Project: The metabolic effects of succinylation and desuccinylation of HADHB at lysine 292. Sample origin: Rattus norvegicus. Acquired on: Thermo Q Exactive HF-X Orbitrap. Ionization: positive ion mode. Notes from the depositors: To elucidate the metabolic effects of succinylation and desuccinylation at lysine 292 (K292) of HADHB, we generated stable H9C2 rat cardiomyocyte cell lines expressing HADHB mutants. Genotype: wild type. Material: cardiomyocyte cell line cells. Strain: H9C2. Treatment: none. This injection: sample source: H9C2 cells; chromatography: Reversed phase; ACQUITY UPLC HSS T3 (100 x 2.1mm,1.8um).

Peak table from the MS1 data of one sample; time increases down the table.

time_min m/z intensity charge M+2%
5.43 759.8363 1.4e6 - -
5.45 333.2633 5.4e6 1 -
5.45 177.1270 1.8e6 - -
5.45 268.1526 1.6e6 - -
5.45 369.3038 1.2e6 - -
5.45 348.3109 1.1e6 - -
5.45 282.1520 8.1e5 - -
5.46 276.2328 3.4e6 - -
5.46 431.2048 1.6e6 - -
5.46 530.3866 1.1e6 - -
5.46 735.5657 9.6e5 - -
5.47 359.2876 7.9e6 1 -
5.47 258.2214 3.7e6 1 -
5.47 395.3080 2.4e6 - -
5.47 281.1371 1.8e6 - -
5.47 511.2955 1.4e6 - -
5.47 445.1856 1.2e6 - -
5.48 761.5938 3.3e6 - -
5.48 224.0920 2.0e6 - -
5.50 168.1385 3.3e6 - -
5.50 592.2198 2.8e6 1 -
5.50 261.2052 2.2e6 - -
5.50 83.0665 1.6e6 - -
5.50 230.1356 1.5e6 - -
5.50 459.2650 9.1e5 - -
5.51 300.2900 3.1e6 - -
5.51 79.9903 1.0e6 - -
5.51 368.2650 9.6e5 - -
5.52 361.1781 2.0e6 - -
5.52 665.1159 8.3e5 - -
5.53 412.3255 5.6e6 - -
5.53 258.2061 1.7e6 - -
5.53 215.9827 8.3e5 - -
5.55 305.2314 8.1e6 - -
5.55 327.2142 4.1e6 1 -
5.55 311.2213 3.8e6 - -
5.55 307.2474 2.8e6 - -
5.55 275.1275 2.2e6 - -
5.55 289.2376 2.2e6 - -
5.55 456.3159 1.7e6 - -
5.55 185.1538 1.1e6 - -
5.55 412.2897 1.0e6 - -
5.55 191.1642 1.0e6 - -
5.55 701.5629 8.8e5 - -
5.55 98.0605 7.7e5 - -
5.56 322.2581 1.1e7 - -
5.56 245.1163 3.2e6 - -
5.56 263.1280 2.7e6 - -
5.56 338.1427 2.1e6 - -
5.56 456.3517 1.8e6 - -
5.56 293.2095 1.5e6 - -
5.56 149.1324 1.2e6 - -
5.56 111.5412 1.2e6 - -
5.56 167.1430 9.8e5 - -
5.57 310.2168 6.3e6 - -
5.57 109.5217 3.7e6 - -
5.57 292.2066 3.1e6 - -
5.57 190.0497 3.0e6 - -
5.57 604.3242 2.8e6 - -
5.57 718.2840 2.0e6 - -
5.57 95.0444 1.7e6 - -
5.57 133.0325 1.4e6 - -
5.57 283.1886 1.0e6 - -
5.57 759.7014 9.8e5 - -
5.57 335.2781 8.4e5 - -
5.57 89.0795 8.0e5 - -
5.58 84.0643 1.0e7 - -
5.58 223.0961 2.7e6 - -
5.58 225.1486 1.3e6 - -
5.58 500.3421 1.2e6 - -
5.58 391.2849 1.2e6 - -
5.60 166.1228 2.8e6 - -
5.60 167.1066 2.0e6 - -
5.60 735.5766 1.6e6 - -
5.60 222.0553 1.5e6 - -
5.60 121.0234 1.2e6 - -
5.60 149.0962 1.1e6 - -
5.60 132.0658 1.0e6 - -
5.60 251.0471 8.0e5 - -
5.61 349.2576 8.7e6 1 -
5.61 233.1044 4.8e6 - -
5.61 479.1889 2.9e6 3 -
5.61 429.1884 2.8e6 - -
5.61 211.1232 2.2e6 - -
5.61 519.1380 1.6e6 - -
5.61 152.1068 1.4e6 - -
5.61 415.2670 1.4e6 - -
5.61 256.1804 1.4e6 - -
5.61 164.0666 9.3e5 - -
5.61 217.1585 8.1e5 - -
5.62 227.1258 9.7e6 1 29
5.62 222.1691 8.7e6 1 -
5.62 129.0701 2.8e6 - -
5.62 296.2571 2.0e6 - -
5.62 400.7644 1.4e6 - -
5.62 99.5125 1.2e6 - -
5.62 702.5514 1.1e6 - -
5.62 146.9804 9.5e5 - -
5.62 438.2988 9.5e5 - -
5.62 243.0997 8.5e5 - -
5.63 111.5227 6.2e6 - -
5.63 786.4527 3.4e6 1 -
5.63 158.9863 3.2e6 - -
5.63 393.2852 2.9e6 - -
5.63 179.1433 2.4e6 - -
5.63 235.1903 2.0e6 - -
5.63 91.5052 2.0e6 - -
5.63 306.2349 1.9e6 - -
5.63 759.8363 1.7e6 - -
5.63 123.0495 1.1e6 - -
5.63 136.1122 1.1e6 - -
5.63 85.0652 9.4e5 - -
5.65 410.3108 9.5e6 1 -
5.65 217.1439 3.7e6 - -
5.65 786.4420 3.1e6 - -
5.65 112.5199 3.0e6 - -
5.65 656.7746 2.8e6 - -
5.65 161.1324 1.7e6 - -
5.65 528.3154 1.3e6 - -
5.65 183.0101 1.0e6 - -
5.65 142.0264 9.8e5 - -
5.65 115.9645 8.7e5 - -
5.65 113.0965 7.7e5 - -
5.66 122.5471 9.3e6 - -
5.66 340.2822 6.9e6 1 -
5.66 79.5732 4.5e6 - -
5.66 90.5074 4.4e6 - -
5.66 79.5762 3.3e6 - -
5.66 277.2834 1.3e6 - -
5.66 522.2286 1.0e6 - -
5.66 171.1378 8.9e5 - -
5.66 103.0586 8.9e5 - -
5.67 256.2636 7.5e6 1 -
5.67 285.2889 6.7e6 1 -
5.67 367.2890 3.6e6 - -
5.67 111.5188 1.7e6 - -
5.67 196.0171 1.5e6 - -
5.67 133.5302 1.4e6 - -
5.67 79.8244 1.2e6 - -
5.67 110.0249 1.1e6 - -
5.67 79.8267 9.6e5 - -
5.67 292.1019 9.5e5 - -
5.67 102.0383 9.4e5 - -
5.68 80.0500 9.5e6 - -
5.68 371.2394 3.9e6 - -
5.68 318.2652 3.4e6 - -
5.68 636.2942 1.9e6 - -
5.68 748.5197 1.5e6 - -
5.68 90.5798 1.2e6 - -
5.68 378.3223 1.1e6 - -
5.68 169.1224 9.9e5 - -
5.70 334.2943 4.6e6 - -
5.70 307.2468 3.9e6 - -
5.70 279.2165 3.0e6 - -
5.70 329.2303 3.0e6 - -
5.70 289.2378 1.8e6 - -
5.70 90.5828 1.1e6 - -
5.70 310.1131 1.1e6 - -
5.71 384.3095 8.0e6 1 -
5.71 200.9962 4.4e6 - -
5.71 132.0355 2.7e6 - -
5.71 181.0146 2.5e6 - -
5.71 141.9834 2.3e6 - -
5.71 268.9978 1.7e6 - -
5.71 198.0168 1.5e6 - -
5.71 202.1802 1.4e6 - -
5.71 291.2165 1.3e6 - -
5.71 136.0757 1.1e6 - -
5.71 171.0763 1.1e6 - -
5.71 106.0501 8.4e5 - -
5.72 156.9904 7.5e6 - -
5.72 343.2946 7.3e6 - -
5.72 139.9878 5.2e6 - -
5.72 240.2321 3.6e6 - -
5.72 428.3359 3.4e6 1 -
5.72 447.2013 2.3e6 - -
5.72 429.1887 2.0e6 - -
5.72 299.0608 1.8e6 - -
5.72 133.0650 1.7e6 - -
5.72 747.5753 1.3e6 - -
5.72 291.2526 1.3e6 - -
5.72 322.0782 1.3e6 - -
5.72 121.0284 1.2e6 - -
5.72 102.0299 9.7e5 - -
5.72 704.5145 9.2e5 - -
5.73 166.1228 7.3e6 - -
5.73 113.0170 4.0e6 - -
5.73 759.9830 2.2e6 - -
5.73 293.1388 2.2e6 - -
5.73 454.3383 1.8e6 - -
5.73 114.0553 1.1e6 - -
5.73 244.1901 9.1e5 - -
5.73 212.2376 8.6e5 - -
5.75 450.3782 1.0e7 - -
5.75 322.2579 9.0e6 1 -
5.75 351.2725 5.5e6 - -
5.75 333.2635 4.4e6 - -
5.75 327.2143 4.1e6 - -
5.75 735.5766 2.6e6 - -
5.75 373.2548 2.2e6 - -
